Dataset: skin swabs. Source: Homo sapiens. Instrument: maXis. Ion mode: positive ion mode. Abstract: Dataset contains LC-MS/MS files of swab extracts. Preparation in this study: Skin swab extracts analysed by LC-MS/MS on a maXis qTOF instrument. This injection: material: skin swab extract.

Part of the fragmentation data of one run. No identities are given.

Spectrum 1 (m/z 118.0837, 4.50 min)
strong (>30%): 118.084
medium (5-30%): 118.106 118.127
weak (<5%): 118.153

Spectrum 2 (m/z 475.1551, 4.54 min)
strong (>30%): 475.157
medium (5-30%): 101.066 101.090 102.932 103.039 110.035 147.065 155.107 162.025 177.062 184.175 283.106 297.237 309.151 375.061 385.107 394.191 432.155 437.256 444.250 450.208 451.128

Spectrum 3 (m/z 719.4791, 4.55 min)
strong (>30%): 367.254
medium (5-30%): 105.089 175.097 227.217 249.175 300.208 305.198 346.280 353.233 368.228 368.261 399.214 401.186 406.201 459.156 505.998 607.145 633.397 641.397 687.401 703.551 707.581

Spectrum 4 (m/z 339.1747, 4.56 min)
strong (>30%): 339.177
medium (5-30%): 85.026 137.093 157.105 204.086 206.115 211.143 222.866 273.195 278.183 293.143 303.199
weak (<5%): 217.142 221.112 257.191 274.190 303.229 304.185 306.214 319.202 322.202 337.236

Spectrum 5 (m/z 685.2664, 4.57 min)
strong (>30%): 193.057 194.055 195.092 206.128 237.074 307.175 335.229 339.196 350.173 363.154 369.159 388.235 395.229 396.310 399.216 499.188 499.257 501.227 502.778 529.295 667.352 685.270

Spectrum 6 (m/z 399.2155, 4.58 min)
strong (>30%): 399.220
medium (5-30%): 103.075 336.942 345.211 357.202
weak (<5%): 164.068 222.114 228.120 234.115 240.237 243.142 249.147 270.241 287.112 299.183 319.180 348.255 352.218 358.181 359.213 362.146 397.077

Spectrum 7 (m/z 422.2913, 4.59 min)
strong (>30%): 240.228 377.228
medium (5-30%): 165.126 181.064 183.177 199.083 205.095 213.090 241.233 242.139 249.109 250.168 278.170 290.795 311.118 321.110 359.224 367.264 378.247 387.241 405.037 420.258

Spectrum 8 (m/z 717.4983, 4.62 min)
strong (>30%): 240.231 343.294 365.274
medium (5-30%): 262.215 307.265 366.279 367.283
weak (<5%): 161.117 211.168 241.232 243.094 308.273 325.121 337.250 344.304 345.293 371.146 376.300 381.239 389.186 399.262 715.745

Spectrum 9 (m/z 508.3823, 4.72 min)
strong (>30%): 508.385
medium (5-30%): 89.057 141.121 177.127 184.047 193.052 199.130 229.134 235.149 247.085 313.184 335.162 336.193 341.202 381.048 385.094 403.225 406.854 425.304 449.032 487.246 505.219

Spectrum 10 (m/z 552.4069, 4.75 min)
strong (>30%): 552.411
medium (5-30%): 117.051 133.096 147.103 197.161 228.119 319.185 327.186 338.213 339.209 419.293 424.159 451.147 466.219 473.188 492.304 538.347 550.338
weak (<5%): 134.080 254.196 275.112 429.112

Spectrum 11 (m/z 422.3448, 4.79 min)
strong (>30%): 286.270 420.362 422.345
medium (5-30%): 168.057 197.086 198.974 236.147 240.155 293.218 299.194 302.687 313.192 330.298 337.205 345.211 358.289 359.205 373.218 383.171 385.260 399.147 420.335

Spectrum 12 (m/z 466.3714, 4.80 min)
strong (>30%): 466.372
medium (5-30%): 286.273 374.329
weak (<5%): 89.058 133.089 162.114 176.123 186.045 213.111 218.144 221.169 236.235 241.172 272.049 319.682 330.294 333.249 380.671 389.739 450.374 464.346 464.389

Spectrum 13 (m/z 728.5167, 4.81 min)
strong (>30%): 728.509
medium (5-30%): 176.111 177.105 240.137 265.165 353.227 357.094 357.230 377.167 385.117 389.192 391.193 407.145 411.225 467.210 560.358 721.036 724.479 725.288 725.716 726.358 726.401

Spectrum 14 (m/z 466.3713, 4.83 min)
strong (>30%): 466.374
medium (5-30%): 91.053 101.058 133.083 135.094 159.061 177.114 223.068 227.250 286.269 325.150 329.182 338.262 374.170 374.325 387.344 389.153 393.221 448.316 464.358 464.394
weak (<5%): 270.232

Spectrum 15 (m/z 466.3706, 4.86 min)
strong (>30%): 101.059 242.244 464.358
medium (5-30%): 105.074 207.064 212.241 244.252 264.195 287.205 298.195 300.289 368.145 383.174 385.828 388.355 391.186 415.182 419.356 430.351 445.159 447.183 451.296

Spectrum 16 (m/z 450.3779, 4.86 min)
strong (>30%): 450.374
medium (5-30%): 171.097 214.146 228.115 244.181 252.154 300.281 315.315 323.237 329.035 332.170 343.020 347.183 354.151 386.283 388.339 409.968 418.090 421.254 435.140 435.186 442.308

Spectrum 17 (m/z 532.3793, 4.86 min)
strong (>30%): 89.058 103.034 111.078 161.120 187.092 194.120 195.131 196.093 254.136 256.112 261.168 290.230 329.131 356.281 364.162 369.159 397.053 446.320 469.312 530.189 530.336 530.838

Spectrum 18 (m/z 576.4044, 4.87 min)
strong (>30%): 400.303 408.220 576.406
medium (5-30%): 156.069 213.111 218.093 227.125 228.118 232.113 243.137 273.099 288.140 295.079 307.091 369.184 387.201 399.289 407.204 429.058 488.358 493.289 557.288

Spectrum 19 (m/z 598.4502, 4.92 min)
strong (>30%): 598.454
medium (5-30%): 226.250 374.327
weak (<5%): 125.020 125.130 133.084 193.045 223.156 253.183 254.237 275.158 286.269 303.104 317.186 340.156 343.149 407.063 448.360 462.375 498.269 590.959 596.442

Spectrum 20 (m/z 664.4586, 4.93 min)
strong (>30%): 496.278 664.462
medium (5-30%): 133.087 191.120 206.064 243.114 259.208 261.152 287.113 287.147 332.162 349.199 399.306 444.325 445.333 478.256 487.344 488.351 495.257 497.270 535.327 622.008

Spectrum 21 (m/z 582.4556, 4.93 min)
strong (>30%): 582.458
medium (5-30%): 89.057 103.072 131.068 191.110 205.139 220.152 228.118 237.074 241.177 275.062 340.213 385.211 388.344 391.203 395.158 432.352 437.230 477.010 579.370 580.331 580.385

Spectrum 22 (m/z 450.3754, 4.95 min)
strong (>30%): 212.236 450.378
medium (5-30%): 213.237 256.258
weak (<5%): 117.086 133.081 134.087 174.119 212.207 214.247 228.036 254.208 257.216 308.080 316.135 331.216 349.152 389.163 404.298 409.160 414.180 448.167

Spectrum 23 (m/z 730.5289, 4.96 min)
strong (>30%): 730.530
medium (5-30%): 462.376
weak (<5%): 87.046 161.112 192.881 226.253 229.117 264.180 308.210 309.203 326.704 345.127 418.350 420.346 463.390 474.380 505.215 506.400 515.521 550.426 647.378 728.507

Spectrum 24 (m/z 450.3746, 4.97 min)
strong (>30%): 450.378
medium (5-30%): 100.073 101.062 183.169 191.152 212.235 213.239 219.178 273.106 279.226 281.102 300.139 339.230 383.160
weak (<5%): 217.969 293.120 297.140 340.210 366.263 375.195 420.384 428.177

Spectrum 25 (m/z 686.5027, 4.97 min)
strong (>30%): 686.501
medium (5-30%): 103.084 117.093 175.092 213.108 226.103 301.210 317.265 331.125 352.223 357.189 359.218 380.180 385.300 412.175 418.360 429.106 497.277 511.338 602.905 683.368 684.396

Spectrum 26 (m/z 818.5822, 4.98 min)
strong (>30%): 818.580
medium (5-30%): 550.424
weak (<5%): 147.100 219.158 226.252 264.179 292.125 401.209 404.327 408.992 429.197 473.141 490.070 508.227 513.130 562.413 565.476 575.282 594.395 594.459 669.290 816.565

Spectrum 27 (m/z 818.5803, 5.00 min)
strong (>30%): 818.587
medium (5-30%): 164.917 168.084 214.186 304.131 327.150 328.157 330.194 330.214 340.141 344.118 376.160 408.087 437.250 511.335 566.261 638.374 648.846 686.425 803.545 815.456 816.488

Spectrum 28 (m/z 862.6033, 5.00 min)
strong (>30%): 373.195 375.213 375.296 608.122 862.615
medium (5-30%): 284.175 376.209 385.146 414.232 462.366 504.279 510.270 512.348 547.241 637.039 637.106 742.564 762.223 785.551 786.404 799.839 809.466

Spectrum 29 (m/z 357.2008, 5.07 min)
strong (>30%): 357.196
medium (5-30%): 109.061 123.113 165.128 187.029 217.153 228.107 270.176 281.202 309.184 313.090 337.217 339.181 340.162
weak (<5%): 119.083 159.115 186.960 281.091 299.230 339.051 340.219 355.314

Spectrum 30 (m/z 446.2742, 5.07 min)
strong (>30%): 385.094 429.118
medium (5-30%): 103.074 133.098 193.047 237.072 312.118 341.070 345.035 370.277 386.100 416.183 417.230 430.111 431.124 446.276
weak (<5%): 120.968 246.083 266.797 297.038 313.073 338.093

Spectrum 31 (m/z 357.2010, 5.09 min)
strong (>30%): 127.076 185.083 203.145 213.178 241.152 282.148 289.020 295.225 317.132 319.224 333.144 339.048 339.194 355.176 355.203 355.240
medium (5-30%): 275.163 312.202

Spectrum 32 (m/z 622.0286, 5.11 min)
strong (>30%): 622.032
medium (5-30%): 96.040 143.006 147.098 161.120 183.098 191.088 208.096 248.157 255.193 263.057 293.198 303.118 303.182 309.202 379.176 459.251 475.995 477.984 503.055 540.001 571.274

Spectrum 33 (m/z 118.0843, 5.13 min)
strong (>30%): 118.083
medium (5-30%): 98.507

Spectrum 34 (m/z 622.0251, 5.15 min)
strong (>30%): 622.028
medium (5-30%): 89.058 99.041 177.111 181.149 206.150 229.928 235.157 237.082 249.077 275.042 287.940 322.289 323.121 329.139 335.224 351.953 406.268 453.947 516.603 580.345 603.253

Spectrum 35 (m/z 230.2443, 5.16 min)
strong (>30%): 230.247
medium (5-30%): 127.078 183.180 212.231 213.218

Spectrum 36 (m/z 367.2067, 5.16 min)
strong (>30%): 153.065 254.958 285.180 351.258 367.211
medium (5-30%): 91.049 183.124 212.238 228.146 248.156 261.127 268.262 269.187 275.149 277.212 289.244 310.145 313.228 331.190 333.198 348.166 349.194

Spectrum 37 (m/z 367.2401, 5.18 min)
strong (>30%): 268.258 367.243
medium (5-30%): 176.151 191.069 228.131 233.177 239.134 243.212 268.176 269.189 313.209 315.207 325.211 328.136 333.205 351.200 351.271
weak (<5%): 301.208 348.198

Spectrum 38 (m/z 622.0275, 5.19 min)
strong (>30%): 622.030
medium (5-30%): 133.085 140.067 247.162 265.151 271.262 274.931 283.162 285.960 302.080 327.185 368.233 409.277 430.160 431.204 453.326 467.336 540.005 561.161 581.209 619.400 620.398

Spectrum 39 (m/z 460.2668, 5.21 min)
strong (>30%): 119.084 415.210 416.217 460.268
medium (5-30%): 120.089 135.078 268.264 281.139 397.195
weak (<5%): 91.051 99.081 133.067 147.069 210.007 243.123 270.240 277.183 282.140 295.117 393.318 417.174 458.352

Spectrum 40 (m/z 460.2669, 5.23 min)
strong (>30%): 119.082 415.211 460.266
medium (5-30%): 120.087 135.080 281.135 282.137 416.225 417.210
weak (<5%): 107.079 109.103 130.060 134.826 209.147 220.972 237.193 289.206 413.250 415.274 416.272 437.190 458.216

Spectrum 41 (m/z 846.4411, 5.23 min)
strong (>30%): 415.211 432.240
medium (5-30%): 119.085 281.137 416.216 417.217 433.240 437.192
weak (<5%): 117.098 120.087 135.079 147.066 233.126 277.108 282.136 295.113 378.154 415.154 438.187 467.224 785.624 807.999

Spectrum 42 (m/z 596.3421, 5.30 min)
strong (>30%): 516.384 517.392
medium (5-30%): 221.137 351.289 355.881 395.143 548.220
weak (<5%): 101.056 167.105 265.026 275.201 321.147 322.236 368.051 414.265 495.389 516.317 521.014 557.886 560.363 593.377 594.332

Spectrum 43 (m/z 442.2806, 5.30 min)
strong (>30%): 185.150 212.236 362.322 363.321
medium (5-30%): 133.083 147.097 163.122 177.108 213.245 218.107 240.229 283.170 285.099 323.161 329.172 330.064 342.710 346.245 421.669 424.284 439.778 440.365

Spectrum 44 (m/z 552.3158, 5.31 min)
strong (>30%): 472.356
medium (5-30%): 101.091 174.117 177.090 266.224 285.158 308.756 311.245 320.186 326.981 341.079 353.210 431.084 473.353 473.391 474.370 495.147 498.679 527.000
weak (<5%): 254.241 512.349 550.438

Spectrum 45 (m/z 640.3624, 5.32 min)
strong (>30%): 560.419 561.407
medium (5-30%): 131.071 145.127 147.094 215.064 233.177 237.166 290.240 303.197 311.210 316.192 322.133 349.190 357.201 391.046 397.226 399.266 486.301 497.957 597.444 638.388

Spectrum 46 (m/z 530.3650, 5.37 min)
strong (>30%): 530.364
medium (5-30%): 177.113 205.127 218.106 269.028 319.222 330.696 336.257 344.154 487.315 490.057 510.206 511.096 527.353
weak (<5%): 227.190 261.129 297.137 299.203 446.328 454.998 514.345 528.351

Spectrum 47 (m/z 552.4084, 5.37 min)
strong (>30%): 89.056 147.103 358.293 359.288 402.322 403.319 526.996 552.411
medium (5-30%): 177.111 245.154 254.209 279.233 314.268 320.221 333.181 350.918 381.204 446.363 447.354 473.267 480.684 526.759

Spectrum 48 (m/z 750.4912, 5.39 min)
strong (>30%): 750.500
medium (5-30%): 305.159 490.371
weak (<5%): 89.061 101.096 111.044 261.132 262.130 303.218 327.328 349.181 418.182 447.346 478.010 491.382 492.372 602.005 621.001 677.208 713.224 714.376 730.524

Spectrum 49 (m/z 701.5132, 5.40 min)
strong (>30%): 270.239 296.094 299.197 339.249 402.320 446.352 473.546 490.363 491.389 493.116 507.373 684.491 686.464 699.412
medium (5-30%): 358.273 460.332 492.278 503.315 534.394 684.227 685.485 698.418

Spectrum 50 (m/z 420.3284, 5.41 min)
strong (>30%): 226.217 420.329
medium (5-30%): 227.216 376.312
weak (<5%): 95.081 125.128 129.042 175.094 217.113 220.154 235.161 291.199 337.105 337.216 340.251 341.210 347.177 360.208 373.231 377.219 400.148 402.307

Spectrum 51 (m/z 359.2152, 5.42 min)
strong (>30%): 357.204 359.214
medium (5-30%): 108.084 124.985 173.126 192.079 252.187 277.051 317.093 319.100 323.195 333.138 341.211 342.202 343.195 354.135
weak (<5%): 255.241

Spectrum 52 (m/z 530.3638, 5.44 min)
strong (>30%): 530.360
medium (5-30%): 87.043 101.043 235.168 241.106 253.172 301.218 317.188 322.266 353.273 391.183 443.244 451.308 453.336 468.131 489.284 494.227 497.279 508.217 513.300 527.334 528.344

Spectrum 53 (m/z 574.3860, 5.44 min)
strong (>30%): 289.143 574.383
medium (5-30%): 99.080 120.958 133.086 157.094 187.148 276.167 291.138 315.152 321.069 361.199 375.219 403.315 407.220 434.091 471.041 515.984 537.283 542.326 572.310 572.394

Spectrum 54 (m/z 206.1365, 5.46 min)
strong (>30%): 206.136
medium (5-30%): 76.071 170.118 188.125 190.135
weak (<5%): 102.052 149.070 187.115

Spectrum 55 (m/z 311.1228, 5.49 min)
strong (>30%): 81.058 143.000 155.142 169.196 179.085 189.033 227.070 228.075 228.110 257.188 292.155 293.178 293.202
medium (5-30%): 179.110 193.930 230.806 294.211 301.896

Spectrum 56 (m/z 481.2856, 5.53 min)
strong (>30%): 481.292
medium (5-30%): 118.086 161.089 225.191 226.220 228.123 241.215 299.194 307.284 313.214 317.017 323.252 379.146 401.176 404.824 417.152 425.234 428.296 447.183 479.047 479.233 479.373

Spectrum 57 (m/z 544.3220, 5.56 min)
strong (>30%): 228.120
medium (5-30%): 117.054 175.134 209.147 221.132 226.108 229.123 274.285 277.146 321.170 333.191 336.226 339.186 371.232 380.222 417.231 487.298 493.211 503.702 509.348 509.985 514.275

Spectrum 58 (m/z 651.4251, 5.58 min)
strong (>30%): 335.214
medium (5-30%): 103.046 131.068 133.084 191.124 228.112 307.168 317.207 319.198 332.232 335.157 336.214 339.198 340.230 351.156 381.277 557.407 595.155 610.364 648.399 649.353 649.490

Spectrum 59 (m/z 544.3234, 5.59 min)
strong (>30%): 228.120
medium (5-30%): 101.058 145.068 145.114 165.089 199.843 226.100 227.088 229.119 230.119 303.136 303.235 323.211 339.235 355.232 409.324 450.397 453.943 493.097 512.830 542.342 542.388

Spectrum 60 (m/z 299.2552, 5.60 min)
strong (>30%): 85.062 107.084 109.097 131.081 170.867 171.112 193.117 211.137 246.226 253.195 255.206 263.230 265.108 272.162 279.071 281.241 281.314 282.261 283.178 299.251
medium (5-30%): 127.073 254.267

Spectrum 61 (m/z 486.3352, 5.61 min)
strong (>30%): 101.062 152.066 161.133 177.117 228.125 246.152 295.685 303.217 308.877 325.174 339.704 351.196 361.193 375.770 378.192 402.194 432.158 433.038 465.201 469.357 483.300 483.344

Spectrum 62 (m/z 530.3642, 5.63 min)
strong (>30%): 530.370
medium (5-30%): 89.049 104.074 117.053 178.109 213.123 228.110 240.275 296.180 351.216 381.200 429.266 447.172 450.391 453.146 455.145 469.247 511.381 520.365 527.328 527.376 528.406

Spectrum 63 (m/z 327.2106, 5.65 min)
strong (>30%): 327.215
medium (5-30%): 111.045 134.882 157.026 167.099 170.950 172.971 184.098 197.895 205.111 209.116 228.814 252.142 257.139 261.914 268.263 277.204 293.212 299.961 310.236 311.086 314.253
